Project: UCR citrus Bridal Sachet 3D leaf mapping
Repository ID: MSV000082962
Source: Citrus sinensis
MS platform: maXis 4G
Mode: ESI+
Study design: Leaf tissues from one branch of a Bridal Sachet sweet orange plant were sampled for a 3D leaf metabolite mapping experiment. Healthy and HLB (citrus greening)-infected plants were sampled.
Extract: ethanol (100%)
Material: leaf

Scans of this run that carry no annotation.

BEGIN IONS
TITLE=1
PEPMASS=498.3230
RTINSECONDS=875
89.056 9
90.972 11
121.064 11
133.080 8
158.962 18
177.110 6
210.116 6
226.918 7
226.952 69
233.187 6
254.139 5
277.215 9
294.941 6
331.166 7
430.762 10
430.908 6
431.270 7
433.248 7
486.826 6
487.336 7
489.307 11
489.813 12
494.317 7
495.217 5
495.268 16
495.319 100
496.259 6
496.333 15
END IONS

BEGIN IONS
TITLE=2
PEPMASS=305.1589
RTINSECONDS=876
91.051 28
182.072 8
212.238 31
247.118 7
281.072 6
303.143 6
305.156 100
END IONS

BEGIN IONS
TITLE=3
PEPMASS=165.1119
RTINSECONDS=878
107.056 18
124.086 15
125.088 3
148.045 4
148.085 50
149.087 3
165.112 100
END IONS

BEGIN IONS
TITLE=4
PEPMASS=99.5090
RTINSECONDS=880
87.999 29
89.001 9
90.007 4
94.937 5
97.007 100
98.001 25
END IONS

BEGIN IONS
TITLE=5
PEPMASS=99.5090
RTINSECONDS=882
85.017 5
87.999 26
88.017 5
92.993 12
96.005 9
97.007 100
98.004 33
END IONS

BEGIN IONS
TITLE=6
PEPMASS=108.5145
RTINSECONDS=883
77.995 10
82.993 8
84.011 8
87.001 85
90.943 12
95.008 14
96.006 100
97.007 17
98.008 19
END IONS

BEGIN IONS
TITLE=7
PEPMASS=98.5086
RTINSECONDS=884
77.997 6
87.000 100
88.001 18
90.945 5
96.005 66
97.007 17
END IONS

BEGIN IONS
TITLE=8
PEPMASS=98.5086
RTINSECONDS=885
87.000 100
96.006 73
97.006 11
END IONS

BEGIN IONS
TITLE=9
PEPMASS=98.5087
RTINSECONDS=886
77.995 7
86.003 7
87.001 100
88.000 5
96.006 69
97.007 13
END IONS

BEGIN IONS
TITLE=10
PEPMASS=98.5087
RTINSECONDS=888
77.994 5
86.004 5
87.000 100
87.042 5
88.021 4
90.942 6
96.005 88
END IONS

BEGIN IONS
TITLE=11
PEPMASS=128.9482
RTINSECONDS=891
84.955 26
104.963 38
111.966 16
128.946 100
END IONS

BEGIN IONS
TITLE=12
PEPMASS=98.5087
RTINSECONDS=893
77.995 8
87.000 100
90.944 10
96.005 84
END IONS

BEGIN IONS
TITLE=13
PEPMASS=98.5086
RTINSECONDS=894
87.000 100
96.005 84
END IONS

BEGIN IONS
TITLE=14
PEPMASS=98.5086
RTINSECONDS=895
77.996 6
87.000 100
96.005 79
END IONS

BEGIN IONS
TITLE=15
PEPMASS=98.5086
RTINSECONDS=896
87.000 100
90.944 5
96.006 76
END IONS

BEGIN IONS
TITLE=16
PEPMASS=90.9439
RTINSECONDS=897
85.020 22
87.001 100
87.999 46
88.019 20
88.040 15
90.943 50
END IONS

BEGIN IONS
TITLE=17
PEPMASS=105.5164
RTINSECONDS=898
77.996 6
87.000 100
88.025 6
88.996 6
95.007 5
96.006 35
97.005 5
99.945 22
END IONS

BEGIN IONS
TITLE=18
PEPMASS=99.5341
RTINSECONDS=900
87.000 84
87.104 4
90.947 20
91.945 12
96.006 100
END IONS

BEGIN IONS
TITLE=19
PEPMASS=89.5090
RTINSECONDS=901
80.993 5
86.003 17
87.001 100
88.000 8
END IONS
